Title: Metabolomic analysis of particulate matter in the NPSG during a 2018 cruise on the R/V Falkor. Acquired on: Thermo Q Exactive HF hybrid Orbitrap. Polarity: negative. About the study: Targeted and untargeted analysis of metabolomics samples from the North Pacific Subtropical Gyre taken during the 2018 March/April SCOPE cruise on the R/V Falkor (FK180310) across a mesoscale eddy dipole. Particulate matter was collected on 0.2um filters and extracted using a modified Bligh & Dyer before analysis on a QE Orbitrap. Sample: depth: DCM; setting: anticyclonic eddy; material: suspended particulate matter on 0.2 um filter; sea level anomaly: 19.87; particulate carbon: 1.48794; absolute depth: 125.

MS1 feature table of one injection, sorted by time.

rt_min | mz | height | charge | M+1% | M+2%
7.15 | 190.974 | 2.0e5 | - | - | -
7.15 | 64.000 | 1.6e5 | - | - | -
7.15 | 158.007 | 7.5e4 | - | - | -
7.18 | 61.115 | 7.0e5 | - | - | -
7.18 | 60.869 | 6.6e5 | - | - | -
7.18 | 304.680 | 6.1e5 | - | - | -
7.18 | 155.001 | 2.7e5 | - | - | -
7.18 | 96.008 | 1.2e5 | - | - | -
7.20 | 116.019 | 1.2e5 | - | - | -
7.21 | 136.051 | 2.9e5 | - | - | -
7.24 | 471.944 | 1.5e5 | - | - | -
7.24 | 185.118 | 8.8e4 | - | - | -
7.26 | 107.043 | 2.1e5 | - | - | -
7.26 | 206.075 | 1.5e5 | - | - | -
7.26 | 71.013 | 1.3e5 | - | - | -
7.26 | 125.035 | 1.3e5 | - | - | -
7.27 | 167.851 | 4.2e5 | - | - | -
7.27 | 60.016 | 1.5e5 | - | - | -
7.27 | 293.176 | 1.5e5 | - | - | -
7.27 | 330.862 | 1.2e5 | - | - | -
7.27 | 100.039 | 1.0e5 | - | - | -
7.29 | 298.686 | 6.7e5 | - | - | -
7.29 | 294.689 | 6.4e5 | - | - | -
7.29 | 300.684 | 3.2e5 | - | - | -
7.29 | 61.009 | 1.6e5 | - | - | -
7.29 | 114.019 | 1.2e5 | - | - | -
7.30 | 122.035 | 1.7e5 | - | - | -
7.30 | 96.969 | 1.2e5 | - | - | -
7.32 | 306.678 | 4.9e5 | - | - | -
7.32 | 61.017 | 4.7e5 | - | - | -
7.32 | 249.098 | 1.1e5 | - | - | -
7.33 | 241.108 | 1.5e5 | - | - | -
7.36 | 298.686 | 4.6e5 | - | - | -
7.36 | 171.847 | 2.0e5 | - | - | -
7.36 | 111.044 | 1.7e5 | - | - | -
7.39 | 180.841 | 1.7e5 | - | - | -
7.39 | 315.145 | 9.9e4 | - | - | -
7.44 | 60.957 | 3.0e5 | - | - | -
7.44 | 293.176 | 1.0e5 | - | - | -
7.46 | 296.688 | 7.0e5 | - | - | -
7.46 | 298.686 | 6.8e5 | - | - | -
7.46 | 390.822 | 5.5e5 | - | - | -
7.46 | 299.685 | 3.9e5 | - | - | -
7.46 | 394.817 | 2.8e5 | - | - | -
7.46 | 268.732 | 1.7e5 | - | - | -
7.46 | 226.761 | 1.7e5 | - | - | -
7.46 | 121.099 | 1.1e5 | - | - | -
7.47 | 227.332 | 2.6e5 | - | - | -
7.47 | 60.974 | 2.0e5 | - | - | -
7.49 | 60.869 | 5.0e5 | - | - | -
7.49 | 82.040 | 4.0e5 | - | - | -
7.49 | 307.678 | 2.2e5 | - | - | -
7.49 | 110.035 | 1.9e5 | - | - | -
7.49 | 138.906 | 1.5e5 | - | - | -
7.49 | 114.055 | 1.4e5 | - | - | -
7.50 | 265.738 | 3.8e5 | - | - | -
7.50 | 330.862 | 1.5e5 | - | - | -
7.53 | 263.740 | 4.7e5 | - | - | -
7.55 | 254.882 | 4.8e5 | - | - | -
7.55 | 134.960 | 2.7e5 | - | - | -
7.55 | 61.036 | 2.5e5 | - | - | -
7.56 | 252.884 | 5.3e5 | - | - | -
7.56 | 308.676 | 2.7e5 | - | - | -
7.56 | 227.330 | 2.0e5 | - | - | -
7.56 | 178.844 | 1.6e5 | - | - | -
7.56 | 275.150 | 1.1e5 | - | - | -
7.58 | 111.055 | 2.0e5 | - | - | -
7.58 | 116.019 | 1.3e5 | - | - | -
7.58 | 138.066 | 1.3e5 | - | - | -
7.59 | 148.051 | 3.8e5 | - | - | -
7.59 | 150.066 | 2.3e5 | - | - | -
7.59 | 80.929 | 1.4e5 | - | - | -
7.59 | 191.056 | 1.1e5 | - | - | -
7.61 | 131.035 | 5.1e5 | - | - | -
7.61 | 130.040 | 5.0e5 | - | - | -
7.61 | 171.067 | 4.4e5 | - | - | -
7.61 | 118.040 | 4.0e5 | - | - | -
7.61 | 120.056 | 3.8e5 | - | - | -
7.61 | 105.045 | 3.1e5 | - | - | -
7.61 | 155.071 | 1.7e5 | - | - | -
7.61 | 61.006 | 1.2e5 | - | - | -
7.61 | 199.097 | 1.1e5 | - | - | -
7.61 | 235.082 | 8.8e4 | - | - | -
7.62 | 201.113 | 2.9e5 | - | - | -
7.64 | 61.027 | 3.4e5 | - | - | -
7.64 | 165.018 | 1.6e5 | - | - | -
7.64 | 301.889 | 1.5e5 | - | - | -
7.64 | 61.004 | 1.4e5 | - | - | -
7.64 | 217.072 | 1.2e5 | - | - | -
7.65 | 169.849 | 5.7e5 | - | - | -
7.65 | 148.961 | 3.4e5 | - | - | -
7.65 | 93.033 | 3.0e5 | - | - | -
7.65 | 221.896 | 1.6e5 | - | - | -
7.65 | 64.000 | 1.6e5 | - | - | -
7.65 | 271.119 | 1.5e5 | - | - | -
7.67 | 302.683 | 5.5e5 | - | - | -
7.68 | 202.821 | 1.3e5 | - | - | -
7.70 | 157.015 | 1.9e5 | - | - | -
7.70 | 190.974 | 1.6e5 | - | - | -
7.70 | 347.172 | 1.3e5 | - | - | -
7.71 | 118.040 | 4.6e5 | - | - | -
7.71 | 130.040 | 3.9e5 | - | - | -
7.73 | 348.869 | 1.8e5 | - | - | -
7.73 | 121.028 | 1.8e5 | - | - | -
7.73 | 80.902 | 1.1e5 | - | - | -
7.74 | 61.001 | 7.1e5 | - | - | -
7.74 | 61.017 | 3.6e5 | - | - | -
7.74 | 133.984 | 2.6e5 | - | - | -
7.74 | 178.844 | 1.1e5 | - | - | -
7.76 | 90.009 | 1.3e5 | - | - | -
7.76 | 80.929 | 8.7e4 | - | - | -
7.77 | 298.686 | 6.9e5 | - | - | -
7.77 | 60.869 | 6.4e5 | - | - | -
7.77 | 296.689 | 6.1e5 | - | - | -
7.77 | 220.767 | 4.1e5 | - | - | -
7.77 | 157.086 | 1.5e5 | - | - | -
7.77 | 80.011 | 1.3e5 | - | - | -
7.79 | 121.051 | 4.0e5 | - | - | -
7.79 | 163.062 | 2.6e5 | - | - | -
7.79 | 346.872 | 2.4e5 | - | - | -
7.79 | 125.899 | 1.2e5 | - | - | -
7.79 | 121.040 | 1.0e5 | - | - | -
7.79 | 227.092 | 9.7e4 | - | - | -
7.80 | 136.051 | 3.0e5 | - | - | -
7.80 | 134.981 | 2.7e5 | - | - | -
7.80 | 186.078 | 2.3e5 | - | - | -
7.80 | 162.067 | 1.9e5 | - | - | -
7.80 | 119.034 | 1.7e5 | - | - | -
7.80 | 226.761 | 1.4e5 | - | - | -
7.80 | 210.078 | 1.2e5 | - | - | -
7.80 | 255.736 | 1.2e5 | - | - | -
7.80 | 216.089 | 1.0e5 | - | - | -
7.82 | 257.734 | 3.5e5 | - | - | -
7.82 | 123.901 | 3.5e5 | - | - | -
7.82 | 74.024 | 1.2e5 | - | - | -
7.83 | 224.763 | 6.1e5 | - | - | -
7.83 | 60.870 | 5.4e5 | - | - | -
7.83 | 259.732 | 3.6e5 | - | - | -
7.83 | 60.016 | 1.6e5 | - | - | -
7.83 | 317.161 | 1.4e5 | - | - | -
7.83 | 117.018 | 1.3e5 | - | - | -
7.83 | 155.999 | 9.7e4 | - | - | -
7.85 | 291.145 | 1.6e5 | - | - | -
7.85 | 124.051 | 1.5e5 | - | - | -
7.85 | 229.144 | 9.1e4 | - | - | -
7.86 | 261.729 | 1.5e5 | - | - | -
7.88 | 60.979 | 1.2e5 | - | - | -
7.89 | 96.911 | 3.9e5 | - | - | -
7.89 | 215.781 | 1.8e5 | - | - | -
7.89 | 60.974 | 1.3e5 | - | - | -
7.89 | 116.019 | 7.4e4 | - | - | -
7.91 | 211.786 | 1.6e5 | - | - | -
7.91 | 260.731 | 1.6e5 | - | - | -
7.92 | 258.733 | 1.4e5 | - | - | -
7.92 | 253.093 | 1.3e5 | - | - | -
7.92 | 271.119 | 1.1e5 | - | - | -
7.94 | 263.114 | 1.1e5 | - | - | -
7.95 | 257.140 | 8.0e4 | - | - | -
7.97 | 134.894 | 1.6e5 | - | - | -
8.00 | 110.933 | 1.3e5 | - | - | -
8.00 | 61.009 | 1.3e5 | - | - | -
8.00 | 257.103 | 7.3e4 | - | - | -
8.02 | 213.784 | 1.6e5 | - | - | -
8.02 | 332.860 | 1.1e5 | - | - | -
8.02 | 229.108 | 1.1e5 | - | - | -
8.02 | 307.140 | 7.5e4 | - | - | -
8.03 | 180.812 | 3.7e5 | - | - | -
8.03 | 374.869 | 1.9e5 | - | - | -
8.03 | 165.018 | 1.1e5 | - | - | -
8.03 | 113.060 | 1.1e5 | - | - | -
8.03 | 330.862 | 9.7e4 | - | - | -
8.03 | 95.957 | 9.5e4 | - | - | -
8.05 | 158.845 | 5.8e5 | - | - | -
8.05 | 131.035 | 4.8e5 | - | - | -
8.05 | 120.056 | 4.6e5 | - | - | -
8.05 | 176.817 | 4.4e5 | - | - | -
8.05 | 171.067 | 4.1e5 | - | - | -
8.05 | 121.051 | 4.0e5 | - | - | -
8.05 | 157.051 | 3.6e5 | - | - | -
8.05 | 130.040 | 3.4e5 | - | - | -
8.05 | 133.051 | 3.0e5 | - | - | -
8.05 | 147.067 | 2.0e5 | - | - | -
8.05 | 122.035 | 2.0e5 | - | - | -
8.05 | 74.961 | 1.7e5 | - | - | -
8.05 | 96.056 | 1.2e5 | - | - | -
8.05 | 90.009 | 1.0e5 | - | - | -
8.05 | 235.119 | 8.0e4 | - | - | -
8.06 | 335.172 | 1.1e5 | - | - | -
8.06 | 158.870 | 7.7e4 | - | - | -
8.08 | 217.792 | 1.5e5 | - | - | -
8.08 | 376.867 | 1.5e5 | - | - | -
8.08 | 293.176 | 9.3e4 | - | - | -
8.08 | 155.071 | 8.0e4 | - | - | -
8.08 | 391.198 | 7.8e4 | - | - | -
8.09 | 60.869 | 4.6e5 | - | - | -
8.09 | 114.019 | 1.0e5 | - | - | -
8.09 | 61.005 | 9.8e4 | - | - | -
8.09 | 121.040 | 9.4e4 | - | - | -
8.09 | 166.927 | 9.2e4 | - | - | -
8.09 | 157.086 | 9.2e4 | - | - | -
8.09 | 227.129 | 7.4e4 | - | - | -
8.11 | 94.913 | 4.3e5 | - | - | -
8.11 | 92.024 | 4.1e5 | - | - | -
8.11 | 65.013 | 3.8e5 | - | - | -
8.11 | 65.997 | 2.9e5 | - | - | -
8.11 | 134.035 | 2.7e5 | - | - | -
8.11 | 66.009 | 2.0e5 | - | - | -
8.11 | 154.875 | 1.9e5 | - | - | -
8.11 | 93.008 | 1.7e5 | - | - | -
8.11 | 125.035 | 1.3e5 | - | - | -
8.11 | 162.066 | 1.1e5 | - | - | -
8.11 | 74.024 | 8.8e4 | - | - | -
8.11 | 119.024 | 8.5e4 | - | - | -
8.11 | 180.830 | 7.8e4 | - | - | -
8.12 | 96.911 | 4.8e5 | - | - | -
8.12 | 167.836 | 2.1e5 | - | - | -
8.12 | 136.877 | 1.8e5 | - | - | -
8.12 | 107.024 | 1.8e5 | - | - | -
8.12 | 111.019 | 1.3e5 | - | - | -
8.12 | 358.856 | 1.0e5 | - | - | -
8.12 | 172.062 | 9.4e4 | - | - | -
8.12 | 250.796 | 9.3e4 | - | - | -
8.12 | 117.055 | 8.7e4 | - | - | -
8.12 | 177.869 | 7.7e4 | - | - | -
8.12 | 216.089 | 7.5e4 | - | - | -
8.14 | 138.874 | 1.8e5 | - | - | -
8.14 | 60.974 | 1.2e5 | - | - | -
8.14 | 193.071 | 1.1e5 | - | - | -
8.14 | 96.953 | 1.1e5 | - | - | -
8.14 | 138.859 | 7.8e4 | - | - | -
8.15 | 60.967 | 5.4e5 | - | - | -
8.15 | 169.833 | 3.2e5 | - | - | -
8.15 | 210.931 | 1.6e5 | - | - | -
8.15 | 198.078 | 1.3e5 | - | - | -
8.17 | 126.903 | 3.3e5 | - | - | -
8.17 | 241.108 | 9.6e4 | - | - | -
8.17 | 230.904 | 7.4e4 | - | - | -
8.18 | 93.960 | 2.1e5 | - | - | -
8.18 | 150.950 | 2.0e5 | - | - | -
8.18 | 156.872 | 1.8e5 | - | - | -
8.18 | 171.831 | 1.5e5 | - | - | -
8.18 | 171.138 | 1.2e5 | - | - | -
8.20 | 178.833 | 4.3e5 | - | - | -
8.20 | 257.939 | 1.2e5 | - | - | -
8.20 | 152.947 | 1.2e5 | - | - | -
8.21 | 314.709 | 1.8e5 | - | - | -
8.21 | 172.830 | 8.7e4 | - | - | -
8.23 | 175.839 | 3.6e5 | - | - | -
8.23 | 177.837 | 2.1e5 | - | - | -
8.23 | 312.712 | 1.6e5 | - | - | -
8.23 | 99.019 | 7.3e4 | - | - | -
8.24 | 108.936 | 3.0e5 | - | - | -
8.24 | 155.001 | 1.9e5 | - | - | -
8.24 | 272.757 | 1.4e5 | - | - | -
8.24 | 227.333 | 1.1e5 | - | - | -
8.24 | 199.097 | 8.8e4 | - | - | -
8.24 | 162.066 | 7.1e4 | - | - | -
8.26 | 61.001 | 3.0e5 | - | - | -
8.26 | 95.024 | 9.7e4 | - | - | -
8.26 | 61.010 | 7.2e4 | - | - | -
8.27 | 136.862 | 3.4e5 | - | - | -
8.27 | 268.762 | 2.8e5 | 1 | 25 | 82
8.27 | 92.024 | 2.7e5 | - | - | -
8.27 | 66.009 | 1.5e5 | - | - | -
8.27 | 286.912 | 1.4e5 | - | - | -
8.27 | 316.707 | 1.3e5 | - | - | -
8.29 | 227.810 | 9.8e4 | - | - | -
8.30 | 227.329 | 1.0e5 | - | - | -
8.32 | 226.809 | 3.2e5 | - | - | -
8.32 | 184.894 | 9.8e4 | - | - | -
8.33 | 208.843 | 1.3e5 | - | - | -
8.33 | 266.765 | 9.9e4 | - | - | -
8.35 | 94.956 | 6.1e5 | - | - | -
8.35 | 222.815 | 1.8e5 | - | - | -
8.35 | 116.917 | 1.0e5 | - | - | -
8.35 | 207.846 | 7.6e4 | - | - | -
8.36 | 312.909 | 5.8e5 | - | - | -
8.36 | 208.934 | 4.2e5 | - | - | -
8.36 | 224.812 | 4.0e5 | 1 | 26 | -
8.36 | 206.846 | 2.6e5 | - | - | -
8.36 | 314.906 | 2.3e5 | - | - | -
8.36 | 214.859 | 1.9e5 | - | - | -
8.36 | 60.947 | 1.5e5 | - | - | -
8.36 | 170.833 | 1.3e5 | - | - | -
8.36 | 331.919 | 9.7e4 | - | - | -
8.36 | 189.880 | 9.2e4 | - | - | -
8.36 | 199.805 | 7.9e4 | - | - | -
8.36 | 61.009 | 7.2e4 | - | - | -
8.38 | 258.921 | 2.9e5 | - | - | -
8.38 | 186.882 | 2.3e5 | - | - | -
8.38 | 80.964 | 1.9e5 | - | - | -
8.38 | 332.916 | 1.8e5 | - | - | -
8.38 | 336.899 | 1.3e5 | - | - | -
8.38 | 276.932 | 1.1e5 | - | - | -
8.38 | 155.070 | 7.3e4 | - | - | -
8.39 | 61.036 | 9.6e4 | - | - | -
8.41 | 61.017 | 2.9e5 | - | - | -
8.41 | 188.879 | 2.9e5 | - | - | -
8.41 | 228.806 | 1.6e5 | - | - | -
8.41 | 197.958 | 1.1e5 | - | - | -
8.42 | 311.912 | 1.4e5 | - | - | -
8.44 | 330.919 | 3.9e5 | - | - | -
8.44 | 212.862 | 1.8e5 | - | - | -
8.44 | 313.909 | 1.4e5 | - | - | -
8.46 | 170.913 | 2.6e5 | - | - | -
8.46 | 187.097 | 2.2e5 | - | - | -
8.46 | 216.856 | 9.6e4 | - | - | -
8.46 | 307.140 | 9.2e4 | - | - | -
8.46 | 157.015 | 7.7e4 | - | - | -
8.47 | 204.848 | 1.8e5 | - | - | -
8.47 | 329.923 | 9.4e4 | - | - | -
8.47 | 95.957 | 8.1e4 | - | - | -
8.49 | 135.970 | 8.1e4 | - | - | -
8.50 | 198.954 | 4.1e5 | - | - | -
8.50 | 168.916 | 2.7e5 | - | - | -
8.50 | 127.039 | 2.1e5 | - | - | -
8.50 | 232.925 | 1.0e5 | - | - | -
8.50 | 172.910 | 8.1e4 | - | - | -
8.52 | 60.870 | 2.1e5 | - | - | -
8.55 | 190.877 | 1.4e5 | - | - | -
8.55 | 163.062 | 1.3e5 | - | - | -
8.55 | 110.035 | 9.0e4 | - | - | -
8.55 | 147.066 | 7.9e4 | - | - | -
8.56 | 254.939 | 7.2e4 | - | - | -
8.58 | 61.027 | 8.3e4 | - | - | -
8.61 | 128.899 | 5.0e5 | - | - | -
8.61 | 186.891 | 9.7e4 | - | - | -
8.61 | 171.914 | 8.2e4 | - | - | -
8.62 | 190.816 | 1.0e5 | - | - | -
8.64 | 61.001 | 2.1e5 | - | - | -
8.64 | 107.043 | 1.9e5 | - | - | -
8.64 | 163.062 | 1.6e5 | - | - | -
8.64 | 246.057 | 1.4e5 | - | - | -
8.64 | 95.024 | 8.7e4 | - | - | -
8.64 | 108.019 | 8.1e4 | - | - | -
8.65 | 252.942 | 2.0e5 | - | - | -
8.65 | 61.017 | 1.2e5 | - | - | -
8.65 | 219.045 | 8.4e4 | - | - | -
8.67 | 197.808 | 3.0e5 | - | - | -
8.67 | 195.810 | 2.3e5 | - | - | -
8.67 | 199.805 | 1.4e5 | - | - | -
8.68 | 192.806 | 9.1e4 | - | - | -
8.68 | 199.954 | 7.2e4 | - | - | -
8.70 | 217.048 | 2.3e5 | - | - | -
8.73 | 111.926 | 5.3e5 | - | - | -
8.73 | 60.983 | 2.4e5 | - | - | -
8.73 | 125.945 | 1.6e5 | - | - | -
8.76 | 113.923 | 3.7e5 | - | - | -
8.76 | 123.948 | 1.8e5 | - | - | -
8.84 | 132.056 | 3.2e5 | - | - | -
8.84 | 112.998 | 1.3e5 | - | - | -
8.85 | 123.948 | 2.6e5 | - | - | -
8.85 | 120.056 | 1.6e5 | - | - | -
8.85 | 118.040 | 1.5e5 | - | - | -
8.85 | 94.994 | 9.7e4 | - | - | -
8.87 | 90.009 | 1.1e5 | - | - | -
8.88 | 96.921 | 3.3e5 | - | - | -
8.88 | 210.931 | 2.3e5 | - | - | -
8.88 | 89.023 | 1.5e5 | - | - | -
8.88 | 115.920 | 9.5e4 | - | - | -
8.88 | 138.859 | 7.8e4 | - | - | -
8.90 | 87.008 | 4.5e5 | - | - | -
8.90 | 66.009 | 1.2e5 | - | - | -
8.91 | 112.984 | 5.0e5 | - | - | -
8.91 | 144.991 | 1.5e5 | - | - | -
8.94 | 68.995 | 1.0e5 | - | - | -
8.94 | 125.899 | 9.6e4 | - | - | -
8.96 | 92.024 | 1.8e5 | - | - | -
8.96 | 194.803 | 1.8e5 | - | - | -
8.96 | 133.051 | 1.4e5 | - | - | -
8.96 | 163.062 | 1.3e5 | - | - | -
8.96 | 65.997 | 1.2e5 | - | - | -
8.96 | 198.078 | 7.3e4 | - | - | -
8.97 | 196.801 | 1.1e5 | - | - | -
8.97 | 122.035 | 9.0e4 | - | - | -
8.99 | 160.841 | 5.8e5 | - | - | -
8.99 | 162.838 | 4.9e5 | - | - | -
8.99 | 197.807 | 3.9e5 | - | - | -
8.99 | 195.811 | 2.7e5 | - | - | -
9.00 | 112.984 | 5.5e5 | - | - | -
9.00 | 117.018 | 5.4e5 | - | - | -
9.00 | 60.983 | 1.1e5 | - | - | -
9.02 | 74.939 | 5.5e5 | - | - | -
9.05 | 263.114 | 1.1e5 | - | - | -
9.07 | 123.948 | 4.5e5 | - | - | -
9.07 | 123.901 | 2.6e5 | - | - | -
9.11 | 93.008 | 1.3e5 | - | - | -
9.11 | 90.009 | 1.2e5 | - | - | -
9.11 | 122.035 | 1.1e5 | - | - | -
9.11 | 163.062 | 9.2e4 | - | - | -
9.11 | 125.899 | 9.1e4 | - | - | -
9.16 | 63.991 | 1.2e5 | - | - | -
9.16 | 133.051 | 9.8e4 | - | - | -
9.16 | 180.989 | 9.4e4 | - | - | -
9.17 | 66.009 | 9.2e4 | - | - | -
9.19 | 88.003 | 9.7e4 | - | - | -
9.22 | 384.483 | 1.5e5 | - | - | -
9.23 | 437.486 | 1.4e5 | - | - | -
9.23 | 834.014 | 8.5e4 | - | - | -
9.23 | 841.001 | 8.4e4 | 1 | 85 | -
